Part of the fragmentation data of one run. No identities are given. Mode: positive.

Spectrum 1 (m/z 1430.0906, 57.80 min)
1289.1614(1)
950.8287(41)
728.6193(100)
726.8114(2)
725.7780(1)
710.6689(5)
702.6738(55)
701.8584(4)
684.7550(4)
587.6387(14)
561.6144(10)
462.3538(3)
392.3454(1)
390.3252(38)
364.3011(19)
339.3121(19)

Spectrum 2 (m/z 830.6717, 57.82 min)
813.6888(14)
812.7558(29)
803.3873(6)
794.8893(6)
787.5432(4)
772.6964(21)
771.5947(100)
770.6303(5)
768.9727(5)
757.5244(4)
748.5363(11)
689.7540(14)
668.7142(59)
647.6205(13)
645.6583(54)
631.6351(76)
382.2432(5)
183.9680(47)

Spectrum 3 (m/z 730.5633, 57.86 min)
712.5656(3)
647.4531(3)
641.8105(2)
625.7625(3)
548.4752(2)
392.2823(9)
391.2802(17)
390.2764(9)
341.2958(63)
340.2932(100)
339.2897(62)
293.3018(5)
292.3010(4)
195.2507(3)
184.0734(48)
114.0533(2)
98.8530(2)

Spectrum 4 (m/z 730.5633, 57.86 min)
712.6686(29)
711.7567(1)
589.6654(1)
561.6783(3)
392.3236(61)
391.3369(100)
390.3216(58)
341.2982(14)
340.3200(26)
339.3131(17)
293.2720(2)
184.0244(3)

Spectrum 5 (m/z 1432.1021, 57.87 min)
952.9301(45)
951.9734(34)
950.9644(15)
730.6427(62)
729.6543(100)
728.6351(67)
704.6393(43)
703.6627(61)
702.6494(33)
588.6489(11)
587.6530(10)
563.6224(24)
391.2712(33)
390.2994(47)
365.2620(12)
364.2658(26)
340.2963(15)
339.3026(30)

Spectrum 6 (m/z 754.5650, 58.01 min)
736.6733(41)
735.6747(5)
711.6134(4)
710.6750(2)
695.6019(18)
613.6298(21)
592.6004(8)
576.6806(2)
574.6495(19)
562.7439(1)
394.3419(56)
393.3418(100)
392.3642(67)
365.3256(2)
364.4213(2)
363.3323(18)
362.3218(26)
361.3255(16)

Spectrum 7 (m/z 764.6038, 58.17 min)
746.8048(1)
721.6426(1)
705.6006(3)
526.5211(1)
525.5511(2)
378.3388(2)
185.9903(10)
184.9883(26)
184.0306(100)

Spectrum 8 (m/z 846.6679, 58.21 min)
828.8923(4)
817.6978(1)
789.7892(1)
788.7310(100)
787.6862(73)
786.6651(13)
723.6470(1)
705.6677(5)
704.2719(1)
663.7436(3)
662.5717(2)
661.7051(28)
660.9300(2)
552.4418(5)
536.5536(1)
534.5957(1)
184.0200(38)

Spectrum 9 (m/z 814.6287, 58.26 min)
796.7681(1)
755.6738(5)
754.6597(28)
753.6532(5)
691.5540(13)
673.5998(1)
630.6547(4)
629.6976(7)
628.7833(1)
611.7119(1)
550.5635(1)
528.3665(2)
504.4191(2)
472.2713(1)
367.2152(7)
185.0352(3)
184.0469(100)

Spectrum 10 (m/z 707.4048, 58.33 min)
690.3885(30)
689.6672(9)
688.3856(2)
609.5753(9)
587.6767(5)
583.5698(5)
566.6589(3)
564.6280(1)
561.5747(1)
439.2458(3)
371.0540(3)
351.3039(100)
333.3034(30)
321.9672(41)
263.2782(1)
237.2164(2)
183.9876(5)
165.1163(1)

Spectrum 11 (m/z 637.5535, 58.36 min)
619.6362(29)
601.7224(2)
581.3430(16)
563.6456(4)
545.6888(2)
333.3830(5)
311.2701(8)
309.3653(3)
307.3315(100)
305.3298(5)
293.2890(3)
289.2838(4)
213.1420(2)
199.1040(3)
185.1110(2)
171.0927(2)
159.1163(2)
135.1037(2)

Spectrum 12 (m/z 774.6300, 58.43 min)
774.6382(2)
731.5999(100)
651.6204(7)
650.7165(2)
633.6290(17)
611.6844(1)
510.5604(1)
481.3022(4)
463.2953(2)
414.3201(9)
185.9919(3)
185.0012(15)
183.9939(91)

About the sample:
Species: Homo sapiens
MS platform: LTQ Orbitrap Velos
Material: Calu-3 2B4 cells
Method: lipidomics, positive mode
Time: 24 hours
Treatment: MERS-CoV delta35 mutant infection
Project: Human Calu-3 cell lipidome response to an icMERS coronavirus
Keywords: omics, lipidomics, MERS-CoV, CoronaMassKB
